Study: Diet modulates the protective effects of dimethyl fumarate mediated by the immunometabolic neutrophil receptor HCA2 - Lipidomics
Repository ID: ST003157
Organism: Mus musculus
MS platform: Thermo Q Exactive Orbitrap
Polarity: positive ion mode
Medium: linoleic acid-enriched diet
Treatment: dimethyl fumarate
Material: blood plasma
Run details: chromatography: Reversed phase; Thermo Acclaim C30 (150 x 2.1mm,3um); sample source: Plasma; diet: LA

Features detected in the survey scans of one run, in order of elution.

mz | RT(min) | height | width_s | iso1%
934.783 | 20.19 | 4.6e6 | 13 | 63
1704.421 | 20.19 | 4.5e6 | 19 | 128
777.699 | 20.19 | 3.9e6 | 11 | -
1674.461 | 20.19 | 3.7e6 | 11 | -
867.673 | 20.19 | 3.4e6 | 22 | 68
778.697 | 20.19 | 3.3e6 | 8 | -
1647.443 | 20.19 | 2.8e6 | 11 | 131
893.678 | 20.19 | 2.8e6 | 11 | -
1619.354 | 20.19 | 2.6e6 | 8 | -
1699.476 | 20.19 | 2.4e6 | 16 | 118
908.768 | 20.19 | 2.4e6 | 24 | 70
1050.899 | 20.19 | 1.7e6 | 24 | -
1592.336 | 20.19 | 1.6e6 | 11 | -
1618.350 | 20.19 | 1.2e6 | 15 | -
794.661 | 20.23 | 5.9e6 | 11 | -
820.819 | 20.23 | 3.4e6 | 13 | -
790.638 | 20.23 | 1.5e6 | 14 | -
1644.361 | 20.23 | 1.3e6 | 11 | 105
1675.471 | 20.28 | 8.5e6 | 11 | 121
858.751 | 20.28 | 5.5e6 | 19 | 56
829.728 | 20.28 | 4.2e6 | 11 | 51
1725.487 | 20.28 | 2.4e6 | 13 | 116
919.699 | 20.28 | 1.8e6 | 13 | 75
493.424 | 20.28 | 1.6e6 | 13 | -
439.377 | 20.28 | 1.3e6 | 13 | -
623.502 | 20.28 | 1.2e6 | 27 | -
890.778 | 20.28 | 1.1e6 | 19 | -
1724.461 | 20.28 | 1.1e6 | 19 | -
884.769 | 20.32 | 8.5e6 | 16 | 67
1701.484 | 20.32 | 4.6e6 | 13 | 117
1730.438 | 20.32 | 3.8e6 | 19 | 117
519.439 | 20.32 | 2.6e6 | 19 | -
960.799 | 20.32 | 2.4e6 | 19 | 69
1751.503 | 20.32 | 1.7e6 | 19 | 92
916.796 | 20.32 | 1.3e6 | 19 | -
1807.470 | 20.32 | 8.1e5 | 18 | -
998.815 | 20.37 | 9.8e6 | 11 | 67
910.784 | 20.37 | 9.1e6 | 19 | 65
916.846 | 20.37 | 3.0e6 | 8 | -
1756.455 | 20.37 | 2.8e6 | 19 | 123
